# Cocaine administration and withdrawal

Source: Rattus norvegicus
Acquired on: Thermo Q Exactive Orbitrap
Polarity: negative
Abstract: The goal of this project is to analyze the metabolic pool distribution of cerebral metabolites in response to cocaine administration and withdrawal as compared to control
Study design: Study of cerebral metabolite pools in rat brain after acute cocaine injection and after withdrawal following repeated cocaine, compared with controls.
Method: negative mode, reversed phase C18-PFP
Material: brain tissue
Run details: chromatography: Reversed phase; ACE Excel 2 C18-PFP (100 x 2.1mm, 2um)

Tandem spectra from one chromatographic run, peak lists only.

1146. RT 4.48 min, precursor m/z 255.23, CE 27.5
255.36:30 238.29:7 237.17:23 236.06:5 222.99:8 212.23:30 211.04:100 210.18:47 209.07:7 196.98:12 195.31:16 193.06:12 183.77:7 183.15:16 173.09:6 169.94:8 147.10:10 127.15:9

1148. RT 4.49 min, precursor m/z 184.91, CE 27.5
185.18:70 174.33:5 166.79:100 156.90:12 153.13:9 143.22:3 140.99:82 139.43:4 123.05:9 118.96:3 115.10:18 109.06:5 103.04:3 102.17:3 97.15:3 90.16:4 88.93:23 68.95:13

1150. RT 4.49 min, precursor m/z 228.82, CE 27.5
211.10:9 210.01:3 205.55:2 201.10:4 198.11:8 196.55:3 189.94:3 188.89:100 184.93:75 184.14:18 183.14:2 169.27:3 167.02:6 156.95:4 153.07:3 125.12:2

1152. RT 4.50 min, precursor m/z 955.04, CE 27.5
940.55:3 938.46:3 937.54:100 934.48:6 933.86:10 931.39:21 928.72:30 925.04:4 922.89:10 891.99:2

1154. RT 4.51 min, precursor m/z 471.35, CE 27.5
454.34:32 453.29:100 447.93:3 440.70:3 428.14:7 427.13:14 426.30:9 412.05:4 409.39:4 397.47:3 396.33:17 395.23:4 390.37:2 383.36:5 370.80:2 351.39:4 333.07:4 195.20:3

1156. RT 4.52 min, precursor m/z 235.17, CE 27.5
220.21:21 217.92:3 217.06:6 212.26:3 191.02:5 190.08:4 181.19:3 169.81:3 78.84:100

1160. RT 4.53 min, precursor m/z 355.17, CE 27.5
353.34:13 338.22:10 337.22:79 312.32:19 311.18:100 310.24:30 309.23:65 308.21:15 307.22:73 306.49:8 305.18:17 297.19:45 283.15:21 277.11:14 269.25:9 229.10:15 203.05:8 177.08:10

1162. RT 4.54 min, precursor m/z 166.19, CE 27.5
166.05:36 157.17:47 152.21:5 150.92:6 150.00:11 148.96:100 146.91:2 136.97:17 136.09:6 135.07:4 122.88:39 121.11:37 96.78:2 92.90:3

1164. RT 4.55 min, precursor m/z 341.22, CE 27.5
323.30:3 298.25:15 297.25:18 267.21:3 241.08:4 223.11:100

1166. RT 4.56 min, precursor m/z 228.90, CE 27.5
227.28:3 211.99:2 211.09:93 209.00:6 200.37:2 197.08:3 190.06:3 188.91:100 184.90:75 184.30:27 183.31:28 182.65:8 169.01:13 166.96:11 141.04:5 110.85:4 99.05:2 86.93:5

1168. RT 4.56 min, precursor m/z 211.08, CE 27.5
167.14:43 153.98:100 148.08:3

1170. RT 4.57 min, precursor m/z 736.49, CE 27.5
719.54:9 718.60:10 717.37:10 715.14:9 705.03:10 703.86:5 694.19:4 691.37:4 675.53:4 623.19:11 615.80:7 566.29:20 454.34:25 453.39:90 438.37:4 397.35:17 396.37:100 378.32:23

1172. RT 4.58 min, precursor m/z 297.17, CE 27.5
282.22:4 280.92:7 279.20:10 265.04:5 253.95:3 253.03:3 224.21:3 223.09:26 198.00:7 196.96:100

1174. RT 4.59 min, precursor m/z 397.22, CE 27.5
378.68:95 369.62:25 365.90:17 364.28:26 354.22:46 353.09:63 352.14:100 338.02:27 337.11:20 336.29:27 334.71:32 332.98:49 328.30:25 323.32:25 322.22:48 303.16:35 255.24:18 152.13:18

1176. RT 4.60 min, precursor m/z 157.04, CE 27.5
157.04:100 139.08:1 113.06:1

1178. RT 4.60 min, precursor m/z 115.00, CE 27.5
114.95:100 97.01:1 70.97:9

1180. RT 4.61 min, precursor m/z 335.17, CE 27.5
317.19:27 316.06:7 299.14:2 294.98:100 291.18:7 275.41:24 274.75:4 273.21:10 272.16:5 263.19:2 257.23:13 256.01:3 227.58:3 187.10:9 153.18:3 100.91:4

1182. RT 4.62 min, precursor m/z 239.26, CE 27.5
223.02:4 222.21:8 221.17:100 195.20:6 177.17:3 155.09:4 137.08:2 130.01:2 128.90:76 111.07:4 82.93:5

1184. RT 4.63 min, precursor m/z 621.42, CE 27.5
604.47:19 603.50:49 577.40:4 560.56:18 559.51:65 536.47:31 535.50:100 487.23:4 305.18:3 233.16:2

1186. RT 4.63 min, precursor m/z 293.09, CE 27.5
236.08:100 221.17:27

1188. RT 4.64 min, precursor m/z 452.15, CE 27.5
434.15:3 433.36:2 408.35:2 407.13:3 297.24:30 154.09:100

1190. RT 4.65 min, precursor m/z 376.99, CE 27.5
358.87:8 315.01:100 293.18:5

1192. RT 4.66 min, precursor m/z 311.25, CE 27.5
294.26:4 293.21:26 250.23:8 249.25:100

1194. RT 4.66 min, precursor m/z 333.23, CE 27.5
315.26:7 314.18:2 288.23:20 287.20:100 286.27:13 285.24:62 283.08:5 259.16:4 231.22:2 217.09:5 205.10:10 203.13:4

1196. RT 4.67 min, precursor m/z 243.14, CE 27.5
169.07:23 124.99:100

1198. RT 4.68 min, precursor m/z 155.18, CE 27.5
155.06:100 146.15:2 140.87:6 139.12:2 136.98:17 136.03:2 127.07:20 125.96:1 124.87:1 120.81:1 112.96:4 112.17:1 111.03:20 108.86:1 96.74:2 93.08:1 84.84:2 70.98:3

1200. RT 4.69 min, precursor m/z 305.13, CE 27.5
305.21:2 278.08:19 277.00:100 263.08:5 261.06:4 251.13:3 250.11:3 249.09:4

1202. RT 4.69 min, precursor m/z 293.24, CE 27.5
250.24:6 249.10:51 237.29:2 236.13:100 221.09:41 194.21:5 193.12:56

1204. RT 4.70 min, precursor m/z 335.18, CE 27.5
318.27:14 317.19:69 299.38:6 294.91:23 292.26:4 291.23:19 288.31:2 274.26:16 273.16:100 271.26:5

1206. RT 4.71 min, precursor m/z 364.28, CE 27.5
346.26:2 321.25:16 320.23:100 291.27:3 290.12:12 264.31:3 247.31:14 246.17:97

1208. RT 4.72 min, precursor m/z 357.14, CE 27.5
339.19:16 314.26:100 313.23:18 297.30:3

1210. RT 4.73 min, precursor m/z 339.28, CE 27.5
297.22:15 296.20:100 295.54:11 294.31:8 283.21:7 270.96:3 266.24:7 265.13:54 250.99:7 240.16:2 239.37:3 238.17:3 237.12:30 223.09:3 222.15:21 221.10:100 154.03:9

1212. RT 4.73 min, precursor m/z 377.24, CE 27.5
298.32:20 297.20:100

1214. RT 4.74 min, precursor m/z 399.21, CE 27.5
384.12:7 381.08:39 374.70:8 372.49:22 371.54:17 356.21:26 355.24:43 354.39:23 353.19:39 339.12:7 338.28:11 337.18:8 331.39:15 330.76:20 294.92:100 293.07:13 229.20:17 225.94:15

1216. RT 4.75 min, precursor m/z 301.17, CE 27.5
227.06:100

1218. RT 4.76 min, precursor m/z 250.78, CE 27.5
236.53:3 235.31:7 233.08:21 220.97:2 220.26:5 219.06:3 217.98:3 206.82:100 206.20:7 205.50:9 204.13:5 194.01:3 192.86:3 189.04:32 182.85:3 179.14:7 178.51:11 161.10:3

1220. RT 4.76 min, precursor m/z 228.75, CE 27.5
211.11:14 196.93:5 190.01:3 188.93:100 184.98:43 184.33:19 183.18:4 169.07:3 167.07:3 141.13:2 87.05:3

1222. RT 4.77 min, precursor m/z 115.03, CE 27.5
114.91:100 97.02:1 70.99:8

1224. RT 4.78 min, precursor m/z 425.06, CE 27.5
382.11:26 381.15:100

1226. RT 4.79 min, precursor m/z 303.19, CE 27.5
285.22:2 259.18:14 231.13:100 228.09:3 211.08:2

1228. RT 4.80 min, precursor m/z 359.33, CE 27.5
342.32:7 341.18:49 323.33:6 316.31:20 315.21:76 299.37:3 298.32:22 297.27:100 281.29:5 272.36:2 271.28:9 217.17:4 203.05:7 189.10:2

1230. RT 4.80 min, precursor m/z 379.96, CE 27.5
347.98:100

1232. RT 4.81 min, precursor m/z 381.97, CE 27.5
349.96:100 349.02:31 348.14:3

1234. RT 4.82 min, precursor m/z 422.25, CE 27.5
407.19:2 406.14:3 378.32:4 377.71:2 317.18:17 316.11:100 257.17:3 256.04:24 233.04:2 232.02:13 203.07:5 150.97:3 123.96:20

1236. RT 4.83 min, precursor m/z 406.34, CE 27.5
387.22:2 363.26:17 362.33:100 361.41:4 333.17:4 332.17:27 306.14:4 289.23:5 288.19:36 225.18:5

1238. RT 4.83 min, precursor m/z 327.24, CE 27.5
309.28:4 298.17:2 284.17:11 283.11:100 253.09:6 239.01:9 209.08:12 165.12:11

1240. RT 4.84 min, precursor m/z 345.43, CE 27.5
327.42:3 326.34:17 325.43:30 324.43:14 313.33:4 301.45:2 283.48:8 282.45:50 281.46:100 280.43:43 271.28:3

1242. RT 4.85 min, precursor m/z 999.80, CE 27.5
985.38:100 982.43:3 980.52:26

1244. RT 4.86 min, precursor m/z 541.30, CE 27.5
524.48:2 523.17:7 509.11:5 508.03:12 497.17:6 496.13:4 451.10:4 421.16:3 380.32:19 379.26:100 361.24:4

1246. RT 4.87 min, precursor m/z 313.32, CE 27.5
296.26:6 295.22:33 252.22:11 251.21:100

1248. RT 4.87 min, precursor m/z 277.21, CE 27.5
234.14:12 233.21:100 221.11:5 206.20:6 205.13:45

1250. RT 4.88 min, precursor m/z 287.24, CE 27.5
283.21:3 270.29:16 269.23:100 267.14:7 251.24:9 242.93:3 241.24:3 171.12:6 155.08:2

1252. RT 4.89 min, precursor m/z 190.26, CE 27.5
190.23:100 189.34:8

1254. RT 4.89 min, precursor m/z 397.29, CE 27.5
379.41:36 378.33:100 367.20:15 365.07:20 357.20:14 355.99:22 355.20:21 353.22:61 352.21:55 338.03:14 333.33:14 323.45:14 313.21:13 312.04:17 296.29:44 295.21:16 277.33:28 267.14:19

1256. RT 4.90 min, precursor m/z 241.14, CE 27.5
224.21:4 223.09:79 221.19:3 197.23:5 195.12:4 128.93:100 111.03:8 83.08:3

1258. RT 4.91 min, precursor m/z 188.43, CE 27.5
188.17:100 170.10:1 169.13:11 168.19:2 144.95:1 109.01:1

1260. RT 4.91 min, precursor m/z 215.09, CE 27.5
198.22:9 197.08:100 195.25:4 179.10:7 171.18:4 170.08:3 169.02:38

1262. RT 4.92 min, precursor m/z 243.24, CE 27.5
226.15:13 225.17:82 224.28:100 212.84:7 198.98:5 198.16:19 197.14:45 196.21:8 184.96:11 130.97:6 129.99:33 129.07:60 128.03:31 127.08:32 124.94:5 113.99:7 113.03:19 98.98:4

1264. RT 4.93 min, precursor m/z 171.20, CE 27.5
171.07:100 153.07:1 126.94:2 126.02:1

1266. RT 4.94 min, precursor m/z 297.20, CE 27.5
280.89:2 269.24:3 253.15:4 241.21:4 225.10:41 179.06:4 151.09:100 133.07:3 97.05:4
